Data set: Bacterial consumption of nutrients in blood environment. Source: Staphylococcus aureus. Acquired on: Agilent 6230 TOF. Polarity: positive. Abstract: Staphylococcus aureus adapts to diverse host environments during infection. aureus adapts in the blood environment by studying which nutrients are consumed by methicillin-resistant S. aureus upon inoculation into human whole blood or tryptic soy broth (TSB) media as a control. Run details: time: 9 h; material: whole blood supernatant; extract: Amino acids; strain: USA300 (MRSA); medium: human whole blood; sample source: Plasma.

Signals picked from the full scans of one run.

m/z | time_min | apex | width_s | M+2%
478.323 | 4.94 | 9.1e3 | 16 | -
430.165 | 4.94 | 8.7e3 | 35 | -
80.948 | 4.94 | 8.3e3 | 83 | -
312.221 | 4.94 | 7.8e3 | 17 | -
229.087 | 4.94 | 7.4e3 | 9 | -
368.429 | 4.95 | 1.4e4 | 14 | -
521.179 | 4.95 | 1.4e4 | 12 | -
881.344 | 4.95 | 1.3e4 | 37 | -
408.312 | 4.95 | 1.2e4 | 25 | -
108.079 | 4.95 | 1.1e4 | 113 | -
421.240 | 4.95 | 8.5e3 | 142 | -
824.307 | 4.95 | 7.8e3 | 86 | -
149.126 | 4.95 | 7.3e3 | 19 | -
198.122 | 4.95 | 6.7e3 | 8 | -
636.417 | 4.95 | 6.7e3 | 9 | -
164.090 | 4.97 | 3.8e4 | 101 | -
406.334 | 4.97 | 3.0e4 | 54 | -
408.365 | 4.97 | 9.9e3 | 25 | -
543.165 | 4.97 | 9.1e3 | 7 | -
161.034 | 4.97 | 8.7e3 | 12 | -
62.060 | 4.97 | 7.2e3 | 33 | -
365.188 | 4.97 | 6.9e3 | 28 | -
538.400 | 4.99 | 3.4e4 | 42 | -
90.976 | 4.99 | 2.1e4 | 50 | -
104.106 | 4.99 | 1.3e4 | 48 | -
110.059 | 4.99 | 1.1e4 | 326 | -
483.274 | 4.99 | 8.1e3 | 9 | -
218.210 | 4.99 | 7.9e3 | 28 | -
522.321 | 4.99 | 6.8e3 | 25 | -
82.034 | 5.00 | 3.5e4 | 100 | -
221.098 | 5.00 | 3.1e4 | 12 | -
92.071 | 5.00 | 1.4e4 | 150 | -
215.132 | 5.00 | 1.3e4 | 8 | -
398.330 | 5.00 | 1.2e4 | 12 | -
450.255 | 5.00 | 1.1e4 | 15 | -
497.253 | 5.00 | 7.6e3 | 26 | -
279.214 | 5.00 | 7.3e3 | 32 | -
377.192 | 5.00 | 7.1e3 | 8 | -
372.310 | 5.02 | 1.6e4 | 11 | -
155.056 | 5.02 | 1.4e4 | 126 | -
